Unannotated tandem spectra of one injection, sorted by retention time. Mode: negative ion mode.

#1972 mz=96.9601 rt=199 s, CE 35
|mz|rel_int|
|:-:|:-:|
|96.9595|100|
|79.9568|37|
|78.9585|36|

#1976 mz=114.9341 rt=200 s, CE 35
|mz|rel_int|
|:-:|:-:|
|97.9307|100|
|114.9334|85|
|52.0825|7|
|75.0790|7|

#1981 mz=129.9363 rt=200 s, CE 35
|mz|rel_int|
|:-:|:-:|
|61.9879|100|
|88.0398|37|
|74.0997|15|
|81.8851|14|

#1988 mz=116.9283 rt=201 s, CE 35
|mz|rel_int|
|:-:|:-:|
|99.9252|100|
|116.9279|89|

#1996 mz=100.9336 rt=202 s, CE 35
|mz|rel_int|
|:-:|:-:|
|54.9125|100|
|84.9935|93|
|68.0364|90|
|61.9867|86|

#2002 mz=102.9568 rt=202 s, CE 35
|mz|rel_int|
|:-:|:-:|
|100.2618|100|
|69.5676|90|
|50.4826|88|
|92.9300|87|
|51.3978|84|
|53.6131|83|
|59.3549|82|
|62.9220|80|

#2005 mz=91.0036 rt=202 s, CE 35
|mz|rel_int|
|:-:|:-:|
|69.9150|100|
|54.0501|93|
|55.0859|89|
|86.9223|88|

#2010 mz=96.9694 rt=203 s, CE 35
|mz|rel_int|
|:-:|:-:|
|79.9568|100|
|78.9585|93|

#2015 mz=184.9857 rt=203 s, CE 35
|mz|rel_int|
|:-:|:-:|
|116.9278|100|
|78.9585|47|
|96.9691|45|
|99.9252|14|
|184.9843|4|

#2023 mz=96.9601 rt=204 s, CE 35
|mz|rel_int|
|:-:|:-:|
|96.9595|100|
|79.9568|37|
|78.9585|35|

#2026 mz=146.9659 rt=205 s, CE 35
|mz|rel_int|
|:-:|:-:|
|61.9879|100|
|102.9314|31|
|89.0238|13|
|100.9332|9|
|102.9371|6|
|100.9251|6|
|104.9630|5|
|50.9667|5|

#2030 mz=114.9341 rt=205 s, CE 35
|mz|rel_int|
|:-:|:-:|
|97.9309|100|
|114.9335|86|
|91.2642|7|
|82.2066|6|
|93.9644|6|
|89.3440|6|

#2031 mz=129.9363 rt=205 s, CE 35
|mz|rel_int|
|:-:|:-:|
|61.9879|100|
|88.0397|40|
|83.0270|11|
|62.0442|11|
|90.9332|10|
|60.0026|10|

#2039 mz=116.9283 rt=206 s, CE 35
|mz|rel_int|
|:-:|:-:|
|99.9252|100|
|116.9278|92|

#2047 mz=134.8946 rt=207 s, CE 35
|mz|rel_int|
|:-:|:-:|
|134.8940|100|
|92.0248|32|
|99.9252|28|
|89.0237|18|
|128.9601|4|

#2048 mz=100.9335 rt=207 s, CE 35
|mz|rel_int|
|:-:|:-:|
|69.2704|100|
|58.3337|89|
|58.0257|87|
|89.1666|81|
|89.6194|80|
|51.3018|77|

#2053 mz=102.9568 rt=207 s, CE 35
|mz|rel_int|
|:-:|:-:|
|67.5931|100|
|73.0551|99|
|82.7975|96|
|70.7427|93|
|83.2454|93|
|61.3495|88|
|62.3691|88|

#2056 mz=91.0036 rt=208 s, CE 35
|mz|rel_int|
|:-:|:-:|
|50.9910|100|
|72.9961|99|
|58.0156|93|

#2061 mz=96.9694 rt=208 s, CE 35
|mz|rel_int|
|:-:|:-:|
|79.9568|100|
|78.9585|94|

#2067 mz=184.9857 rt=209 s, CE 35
|mz|rel_int|
|:-:|:-:|
|116.9279|100|
|78.9585|50|
|96.9691|44|
|99.9252|13|
|140.8989|4|
|184.9846|3|

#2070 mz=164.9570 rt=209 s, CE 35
|mz|rel_int|
|:-:|:-:|
|96.9595|100|
|78.9585|19|
|96.9690|19|
|136.9316|4|
|120.9070|4|

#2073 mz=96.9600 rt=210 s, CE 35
|mz|rel_int|
|:-:|:-:|
|96.9595|100|
|79.9568|38|
|78.9585|34|

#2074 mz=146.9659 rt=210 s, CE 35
|mz|rel_int|
|:-:|:-:|
|61.9879|100|
|102.9314|36|
|102.9369|9|
|100.9252|8|
|100.9328|8|
|96.9537|5|

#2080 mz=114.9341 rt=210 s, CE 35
|mz|rel_int|
|:-:|:-:|
|97.9308|100|
|114.9334|89|
|95.8301|8|
|55.0879|7|
|101.7384|7|
|104.5603|6|
|91.8202|6|
|82.2553|6|
|73.6400|6|
|70.1728|6|
|86.5469|6|
|90.3400|6|
|86.1910|6|
|80.1009|6|

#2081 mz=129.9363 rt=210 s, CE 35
|mz|rel_int|
|:-:|:-:|
|61.9879|100|
|88.0398|29|
|97.9306|13|
|80.9661|12|

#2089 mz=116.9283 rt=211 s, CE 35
|mz|rel_int|
|:-:|:-:|
|99.9252|100|
|116.9279|85|

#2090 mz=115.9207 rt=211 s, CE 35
|mz|rel_int|
|:-:|:-:|
|99.9252|100|
|115.9201|89|

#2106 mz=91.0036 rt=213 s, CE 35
|mz|rel_int|
|:-:|:-:|
|56.0462|100|
|85.1134|93|
|57.9377|91|
|82.1098|85|

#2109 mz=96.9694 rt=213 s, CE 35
|mz|rel_int|
|:-:|:-:|
|79.9568|100|
|78.9585|100|

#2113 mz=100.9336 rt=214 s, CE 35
|mz|rel_int|
|:-:|:-:|
|62.8536|100|
|71.9287|99|
|62.0444|98|
|51.2588|92|
|60.4437|88|
|70.5350|87|
|78.7610|81|
|57.3289|77|

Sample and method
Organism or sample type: Homo sapiens
MS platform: Thermo Fusion Tribrid Orbitrap
Clinical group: ulcerative colitis
Material: colon biopsy
Treatment: after FMT-AID
This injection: chromatography: Reversed phase; ACQUITY UPLC CSH C18 (100 x 1 mm, 1.7 um); sample source: Biopsy; factor: Post-FMT
Data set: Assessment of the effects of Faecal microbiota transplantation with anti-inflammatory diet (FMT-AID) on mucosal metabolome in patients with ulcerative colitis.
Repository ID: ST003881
